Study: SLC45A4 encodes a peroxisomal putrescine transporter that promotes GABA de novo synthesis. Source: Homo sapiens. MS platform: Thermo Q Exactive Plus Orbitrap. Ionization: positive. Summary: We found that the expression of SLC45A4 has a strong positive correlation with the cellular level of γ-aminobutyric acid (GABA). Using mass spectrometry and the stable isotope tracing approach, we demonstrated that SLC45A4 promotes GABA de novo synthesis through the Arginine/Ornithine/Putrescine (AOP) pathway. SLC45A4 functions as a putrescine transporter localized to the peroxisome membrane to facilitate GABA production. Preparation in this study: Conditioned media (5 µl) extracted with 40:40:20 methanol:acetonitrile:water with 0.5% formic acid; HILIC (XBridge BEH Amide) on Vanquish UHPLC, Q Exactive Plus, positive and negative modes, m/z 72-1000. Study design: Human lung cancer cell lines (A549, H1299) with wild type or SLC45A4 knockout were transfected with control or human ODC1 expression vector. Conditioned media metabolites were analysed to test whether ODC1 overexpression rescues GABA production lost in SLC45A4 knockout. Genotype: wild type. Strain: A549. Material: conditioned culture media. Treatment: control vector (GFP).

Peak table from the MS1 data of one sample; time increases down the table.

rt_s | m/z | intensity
119 | 760.585 | 8.1e4
119 | 807.518 | 7.8e4
119 | 653.424 | 7.7e4
119 | 179.118 | 5.1e4
119 | 460.312 | 1.5e5
119 | 150.055 | 1.4e5
119 | 328.212 | 1.3e5
119 | 675.440 | 1.2e5
119 | 696.438 | 1.2e5
119 | 296.171 | 1.0e5
119 | 267.180 | 8.8e4
119 | 200.237 | 8.7e4
119 | 144.175 | 8.0e4
119 | 223.154 | 7.7e4
119 | 235.118 | 7.6e4
119 | 282.206 | 6.9e4
119 | 214.984 | 6.7e4
119 | 325.121 | 6.7e4
119 | 494.324 | 6.5e4
119 | 282.191 | 6.3e4
119 | 139.087 | 6.1e4
119 | 167.118 | 6.0e4
119 | 126.092 | 4.9e4
119 | 153.102 | 4.9e4
119 | 209.129 | 4.8e4
119 | 231.207 | 4.7e4
119 | 186.222 | 4.4e4
119 | 225.196 | 4.2e4
119 | 319.137 | 4.2e4
119 | 467.299 | 4.1e4
119 | 186.113 | 4.1e4
119 | 652.412 | 2.1e5
119 | 399.249 | 2.1e5
119 | 270.155 | 1.9e5
119 | 314.181 | 1.9e5
119 | 152.107 | 1.8e5
119 | 522.356 | 1.7e5
119 | 358.207 | 1.7e5
119 | 200.201 | 1.6e5
119 | 351.213 | 1.5e5
119 | 548.364 | 1.5e5
119 | 158.190 | 1.4e5
119 | 182.081 | 1.4e5
119 | 703.575 | 1.3e5
119 | 428.249 | 1.3e5
119 | 219.174 | 1.2e5
119 | 395.239 | 1.2e5
119 | 126.066 | 1.2e5
119 | 636.417 | 1.1e5
119 | 437.291 | 1.0e5
119 | 155.118 | 1.0e5
119 | 357.236 | 1.0e5
119 | 763.492 | 1.0e5
119 | 349.122 | 1.0e5
119 | 393.265 | 9.3e4
119 | 124.076 | 9.2e4
119 | 308.185 | 9.1e4
119 | 680.443 | 8.4e4
119 | 176.071 | 7.5e4
119 | 227.175 | 7.3e4
119 | 786.007 | 7.1e4
119 | 253.128 | 6.8e4
119 | 355.233 | 6.5e4
119 | 332.183 | 6.4e4
119 | 146.060 | 5.8e4
119 | 439.265 | 5.7e4
119 | 355.220 | 5.6e4
119 | 490.286 | 5.4e4
119 | 379.750 | 5.1e4
119 | 168.138 | 4.9e4
119 | 263.121 | 4.8e4
119 | 829.531 | 4.8e4
119 | 241.116 | 4.7e4
119 | 293.196 | 4.6e4
119 | 252.207 | 4.5e4
119 | 236.165 | 4.4e4
119 | 210.113 | 4.4e4
119 | 445.288 | 3.8e4
120 | 335.106 | 2.1e5
120 | 160.043 | 2.1e5
120 | 472.275 | 2.0e5
120 | 209.103 | 1.8e5
120 | 261.131 | 1.8e5
120 | 138.091 | 1.8e5
120 | 421.260 | 1.5e5
120 | 297.217 | 1.5e5
120 | 504.338 | 1.5e5
120 | 741.480 | 1.3e5
120 | 226.129 | 1.3e5
120 | 719.466 | 1.3e5
120 | 592.390 | 1.3e5
120 | 697.453 | 1.2e5
120 | 402.234 | 1.2e5
120 | 416.286 | 1.2e5
120 | 294.206 | 1.1e5
120 | 201.196 | 1.1e5
120 | 736.432 | 1.0e5
120 | 321.131 | 1.0e5
120 | 415.278 | 9.7e4
120 | 272.258 | 9.2e4
120 | 465.286 | 9.2e4
120 | 357.087 | 8.7e4
120 | 384.223 | 8.2e4
120 | 446.260 | 8.2e4
120 | 326.196 | 8.1e4
120 | 459.304 | 7.9e4
120 | 174.149 | 7.0e4
120 | 724.469 | 6.7e4
120 | 340.197 | 6.6e4
120 | 780.459 | 6.5e4
120 | 740.465 | 6.3e4
120 | 141.102 | 6.0e4
120 | 241.095 | 5.4e4
120 | 209.138 | 5.3e4
120 | 156.102 | 5.2e4
120 | 184.133 | 5.0e4
120 | 487.299 | 5.0e4
120 | 253.191 | 5.0e4
120 | 155.154 | 4.9e4
120 | 88.040 | 4.7e4
120 | 692.406 | 1.8e5
120 | 230.079 | 1.8e5
120 | 157.170 | 1.2e5
120 | 443.273 | 1.1e5
120 | 184.003 | 1.1e5
120 | 207.144 | 1.0e5
120 | 401.262 | 1.0e5
120 | 112.112 | 9.8e4
120 | 225.030 | 9.5e4
120 | 368.254 | 8.6e4
120 | 204.049 | 8.3e4
120 | 481.317 | 7.8e4
120 | 327.201 | 7.7e4
120 | 423.275 | 7.7e4
120 | 631.414 | 7.2e4
120 | 372.259 | 6.2e4
120 | 177.112 | 5.4e4
120 | 84.056 | 5.1e4
120 | 185.129 | 4.8e4
120 | 156.113 | 4.6e4
120 | 182.139 | 4.4e4
121 | 377.233 | 1.6e5
121 | 133.086 | 1.4e5
121 | 275.110 | 8.3e4
121 | 305.158 | 8.0e4
121 | 347.083 | 7.9e4
121 | 182.190 | 5.4e4
121 | 503.330 | 5.4e4
121 | 240.180 | 5.3e4
121 | 135.067 | 5.0e4
121 | 211.181 | 4.1e4
121 | 785.505 | 9.1e4
121 | 201.976 | 6.7e4
121 | 192.945 | 5.4e4
121 | 172.058 | 9.2e4
121 | 163.100 | 6.9e4
122 | 177.038 | 4.9e4
122 | 226.180 | 1.7e5
122 | 353.091 | 6.0e4
122 | 267.144 | 4.8e4
122 | 240.028 | 4.6e4
122 | 186.113 | 4.0e4
122 | 244.191 | 1.3e5
122 | 266.173 | 4.9e4
122 | 266.971 | 4.3e4
123 | 325.102 | 4.8e4
123 | 537.878 | 1.4e5
123 | 578.905 | 1.2e5
123 | 552.910 | 9.4e4
123 | 166.055 | 4.0e4
124 | 158.013 | 6.5e4
124 | 219.110 | 6.0e4
125 | 203.223 | 8.2e4
125 | 167.049 | 1.2e5
125 | 151.197 | 6.2e4
125 | 150.179 | 5.7e4
127 | 129.139 | 9.0e4
128 | 225.072 | 6.1e4
129 | 147.169 | 1.1e5
129 | 166.052 | 9.0e4
129 | 184.057 | 5.4e4
129 | 206.027 | 3.9e4
130 | 242.053 | 4.0e4
130 | 176.139 | 1.6e5
130 | 200.034 | 9.9e4
130 | 89.054 | 5.1e4
131 | 222.005 | 1.8e5
131 | 253.044 | 8.0e4
131 | 203.995 | 5.0e4
131 | 262.982 | 4.0e4
131 | 184.046 | 5.3e4
132 | 578.906 | 1.9e5
132 | 552.910 | 1.8e5
132 | 569.937 | 1.3e5
132 | 115.123 | 9.8e4
132 | 597.912 | 7.4e4
132 | 214.988 | 7.1e4
132 | 614.939 | 6.6e4
133 | 185.021 | 5.4e4
133 | 584.858 | 1.2e5
133 | 496.304 | 9.6e4
133 | 651.399 | 4.5e4
134 | 606.370 | 1.8e5
134 | 518.317 | 1.3e5
134 | 474.291 | 7.5e4
134 | 452.278 | 4.2e4
135 | 584.356 | 2.1e5
135 | 562.343 | 2.0e5
135 | 628.383 | 1.9e5
135 | 540.330 | 1.7e5
135 | 496.806 | 4.8e4
135 | 716.435 | 6.7e4
135 | 738.950 | 3.9e4
136 | 650.396 | 1.7e5
136 | 606.871 | 1.2e5
136 | 628.884 | 1.1e5
136 | 518.819 | 7.5e4
136 | 607.373 | 4.4e4
136 | 133.983 | 1.3e5
136 | 672.409 | 1.2e5
136 | 694.422 | 9.9e4
136 | 540.832 | 8.7e4
138 | 672.910 | 8.6e4
138 | 563.347 | 4.6e4
138 | 738.448 | 4.8e4
139 | 167.093 | 1.8e5
139 | 537.878 | 1.6e5
139 | 552.910 | 1.2e5
139 | 555.908 | 1.1e5
141 | 134.060 | 5.7e4
143 | 248.170 | 5.6e4
147 | 197.968 | 4.9e4
147 | 140.068 | 4.7e4
147 | 180.978 | 6.5e4
147 | 537.879 | 1.4e5
147 | 552.910 | 1.1e5
147 | 578.906 | 1.1e5
148 | 214.988 | 4.1e4
151 | 167.082 | 8.6e4
151 | 183.062 | 4.6e4
153 | 101.108 | 5.6e4
155 | 399.178 | 4.3e4
156 | 258.030 | 4.9e4
159 | 537.878 | 1.4e5
159 | 578.906 | 1.0e5
159 | 552.910 | 9.9e4
159 | 569.937 | 7.4e4
159 | 181.015 | 4.1e4
160 | 369.311 | 4.5e4
162 | 121.065 | 4.5e4
164 | 204.102 | 4.5e4
164 | 578.906 | 2.0e5
164 | 552.910 | 1.9e5
164 | 569.937 | 1.6e5
164 | 535.883 | 5.6e4
164 | 576.910 | 4.3e4
164 | 597.912 | 6.5e4
164 | 214.988 | 5.7e4
164 | 202.001 | 5.1e4
164 | 186.113 | 4.1e4
167 | 159.028 | 1.1e5
168 | 301.056 | 4.9e4
169 | 572.935 | 6.0e4
169 | 239.978 | 4.0e4
169 | 268.175 | 4.0e4
169 | 162.907 | 9.1e4
169 | 528.180 | 5.7e4
172 | 393.298 | 4.6e4
172 | 128.954 | 4.9e4
173 | 537.879 | 1.7e5
173 | 578.906 | 1.2e5
173 | 552.910 | 1.1e5
173 | 127.123 | 5.3e4
174 | 304.285 | 3.9e4
175 | 227.991 | 4.2e4
175 | 182.978 | 1.6e5
177 | 537.879 | 1.9e5
177 | 552.910 | 1.1e5
177 | 569.937 | 9.4e4
178 | 159.970 | 4.3e4
178 | 176.997 | 6.1e4
180 | 175.001 | 1.5e5
180 | 392.288 | 3.9e4
181 | 127.073 | 4.5e4
183 | 163.983 | 4.1e4
185 | 80.948 | 2.0e5
185 | 173.916 | 3.9e4
185 | 246.170 | 7.8e4
185 | 214.943 | 6.4e4
185 | 406.280 | 5.3e4
185 | 209.987 | 4.8e4
185 | 187.058 | 4.7e4
185 | 216.940 | 4.4e4
185 | 392.265 | 4.1e4
186 | 182.067 | 8.1e4
186 | 233.100 | 4.3e4
187 | 198.011 | 1.3e5
187 | 156.984 | 1.1e5
187 | 115.062 | 4.1e4
187 | 578.906 | 2.1e5
187 | 552.910 | 2.0e5
187 | 569.937 | 1.5e5
187 | 116.046 | 8.8e4
187 | 289.293 | 4.2e4
188 | 720.019 | 7.9e4
188 | 144.040 | 1.9e5
188 | 528.180 | 4.8e4
188 | 215.983 | 5.7e4
188 | 222.113 | 4.1e4
189 | 205.143 | 4.0e4
191 | 710.071 | 4.1e4
192 | 177.044 | 3.9e4
192 | 336.053 | 8.1e4
193 | 499.057 | 3.9e4
193 | 150.113 | 9.3e4
193 | 707.076 | 8.1e4
193 | 552.060 | 7.9e4
193 | 223.046 | 4.9e4
193 | 391.053 | 4.0e4
193 | 253.128 | 4.0e4
194 | 340.047 | 1.3e5
194 | 551.062 | 6.3e4
195 | 555.056 | 3.9e4
195 | 448.051 | 5.2e4
196 | 252.171 | 4.7e4
197 | 338.050 | 1.5e5
197 | 719.058 | 1.6e5
197 | 714.064 | 1.1e5
197 | 446.054 | 8.4e4
197 | 444.057 | 6.5e4
197 | 342.044 | 5.3e4
197 | 721.055 | 5.2e4
197 | 174.957 | 4.2e4
198 | 537.878 | 9.2e4
198 | 552.910 | 6.1e4
198 | 179.041 | 4.4e4
198 | 393.050 | 4.2e4
198 | 554.057 | 5.5e4
201 | 220.118 | 4.1e4
201 | 305.157 | 4.1e4
202 | 553.059 | 7.3e4
204 | 141.041 | 1.7e5
204 | 210.080 | 2.1e5
204 | 250.057 | 9.1e4
204 | 232.047 | 8.2e4
204 | 184.035 | 4.2e4
205 | 214.036 | 6.9e4
205 | 222.062 | 6.4e4
205 | 118.061 | 5.1e4
205 | 251.041 | 5.1e4
205 | 256.263 | 5.0e4
205 | 284.295 | 4.1e4
205 | 718.022 | 9.3e4
205 | 158.056 | 7.7e4
205 | 140.045 | 6.7e4
205 | 194.010 | 4.0e4
205 | 198.062 | 6.5e4
206 | 221.078 | 1.6e5
206 | 249.073 | 1.6e5
206 | 152.057 | 7.8e4
207 | 156.040 | 1.3e5
207 | 183.051 | 1.1e5
207 | 143.056 | 1.0e5
207 | 241.094 | 6.8e4
207 | 179.056 | 4.0e4
207 | 716.025 | 7.8e4
207 | 113.035 | 6.6e4
207 | 276.196 | 4.0e4
207 | 113.046 | 8.2e4
207 | 168.961 | 3.9e4
208 | 139.061 | 1.8e5
208 | 274.201 | 1.1e5
208 | 188.128 | 6.6e4
208 | 714.027 | 4.0e4
208 | 130.065 | 4.0e4
208 | 178.072 | 3.8e4
208 | 344.207 | 4.6e4
208 | 722.016 | 3.8e4
209 | 297.217 | 1.1e5
209 | 200.128 | 9.5e4
210 | 578.906 | 1.7e5
210 | 552.910 | 1.5e5
210 | 569.937 | 1.4e5
210 | 214.988 | 5.8e4
210 | 597.913 | 5.3e4
210 | 614.939 | 5.2e4
210 | 535.883 | 5.0e4
210 | 157.076 | 4.8e4
210 | 264.060 | 9.3e4
210 | 214.943 | 6.4e4
210 | 153.091 | 4.2e4
210 | 243.064 | 5.1e4
211 | 216.940 | 4.5e4
211 | 392.264 | 4.4e4
212 | 179.118 | 3.8e4
213 | 201.073 | 1.1e5
214 | 126.066 | 3.9e4
215 | 82.946 | 7.9e4
215 | 569.937 | 2.0e5
215 | 597.912 | 9.7e4
